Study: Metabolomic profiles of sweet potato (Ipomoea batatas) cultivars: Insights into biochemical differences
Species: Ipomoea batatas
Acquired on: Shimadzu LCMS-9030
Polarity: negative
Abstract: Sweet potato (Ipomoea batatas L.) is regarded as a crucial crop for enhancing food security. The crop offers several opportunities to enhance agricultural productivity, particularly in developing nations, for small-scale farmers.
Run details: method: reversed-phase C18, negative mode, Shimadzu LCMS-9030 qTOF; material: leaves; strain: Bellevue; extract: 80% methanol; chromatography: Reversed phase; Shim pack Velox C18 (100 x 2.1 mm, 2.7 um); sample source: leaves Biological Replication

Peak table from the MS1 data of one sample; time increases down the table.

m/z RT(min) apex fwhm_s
298.9128 4.31 9.6e2 2
330.0706 4.31 3.1e3 6
410.2301 4.31 2.4e3 7
409.3923 4.31 2.1e3 5
329.9972 4.31 1.8e3 3
298.9826 4.31 8.9e2 2
597.0830 4.31 8.8e2 3
409.5511 4.32 3.6e3 5
409.7772 4.32 3.2e3 5
409.9215 4.32 3.0e3 5
410.4471 4.32 2.8e3 6
410.3754 4.32 2.4e3 6
410.7161 4.32 1.7e3 6
410.9385 4.32 1.1e3 6
411.8156 4.32 8.8e2 4
409.6819 4.32 3.1e3 6
759.0833 4.32 2.1e3 4
611.2397 4.32 1.9e3 2
921.2139 4.32 1.6e3 4
411.2340 4.32 1.1e3 7
411.7849 4.32 9.8e2 6
409.6403 4.32 3.4e3 2
409.9459 4.32 3.1e3 5
941.3153 4.32 2.2e3 5
409.8780 4.32 1.7e3 3
411.1880 4.32 1.3e3 5
411.7527 4.32 1.0e3 7
412.1049 4.32 9.7e2 6
298.9396 4.33 1.5e3 1
863.0213 4.33 1.2e3 7
298.9166 4.33 1.2e3 2
410.8809 4.33 1.2e3 6
305.0620 4.33 1.2e3 4
411.4664 4.33 9.5e2 4
900.3135 4.33 1.5e3 3
975.2644 4.33 1.1e3 3
743.2580 4.34 1.6e3 6
745.2415 4.34 1.4e3 5
531.2821 4.34 1.3e3 12
578.2887 4.34 2.8e3 6
945.2531 4.34 1.3e3 4
409.5871 4.34 1.2e3 1
410.6136 4.34 1.2e3 6
375.2030 4.34 2.2e3 6
385.0276 4.34 1.1e3 5
479.0123 4.34 9.8e2 11
498.9937 4.35 1.6e3 11
711.2681 4.35 1.5e3 5
511.1827 4.35 1.5e3 6
515.2344 4.35 1.0e3 3
621.2569 4.35 3.0e3 5
490.2820 4.35 2.8e3 6
535.2200 4.35 3.3e3 7
478.1847 4.35 1.4e3 5
621.1661 4.35 1.3e3 2
466.9828 4.36 9.2e2 9
350.0535 4.36 1.3e3 5
883.2817 4.36 1.2e3 5
314.9750 4.36 1.2e3 2
401.1849 4.36 1.0e3 7
941.6447 4.37 1.5e3 9
410.1598 4.37 1.4e3 3
565.2374 4.37 1.3e3 6
871.4099 4.37 9.7e2 2
885.2969 4.38 1.3e3 6
669.2818 4.38 9.9e2 6
759.2904 4.38 3.6e3 5
715.2999 4.38 1.9e3 5
498.9937 4.38 1.6e3 11
385.1637 4.38 1.0e3 6
663.3040 4.38 2.5e3 4
483.2015 4.38 2.1e3 5
447.2247 4.38 1.3e3 5
485.1988 4.38 1.1e3 5
661.2525 4.39 1.5e3 6
673.2895 4.39 1.3e3 5
709.3457 4.39 1.2e3 7
763.2600 4.39 8.6e2 4
409.2448 4.39 1.2e3 2
462.2435 4.39 1.9e3 6
368.1575 4.39 1.6e3 7
620.2819 4.39 1.5e3 8
495.2370 4.39 1.3e3 8
617.2688 4.39 1.0e3 5
370.1724 4.40 3.6e3 7
395.1388 4.40 2.9e3 8
589.3244 4.40 1.3e3 11
409.1875 4.40 1.3e3 1
409.5859 4.40 1.0e3 3
939.6449 4.40 3.0e3 11
337.1333 4.40 2.2e3 4
594.2366 4.40 1.7e3 5
569.2233 4.40 8.8e2 6
666.4553 4.40 8.7e2 2
414.1599 4.40 3.3e3 5
687.2647 4.40 2.3e3 6
455.2282 4.40 1.9e3 5
469.2279 4.40 1.5e3 5
501.2354 4.40 1.2e3 5
664.3069 4.40 1.1e3 4
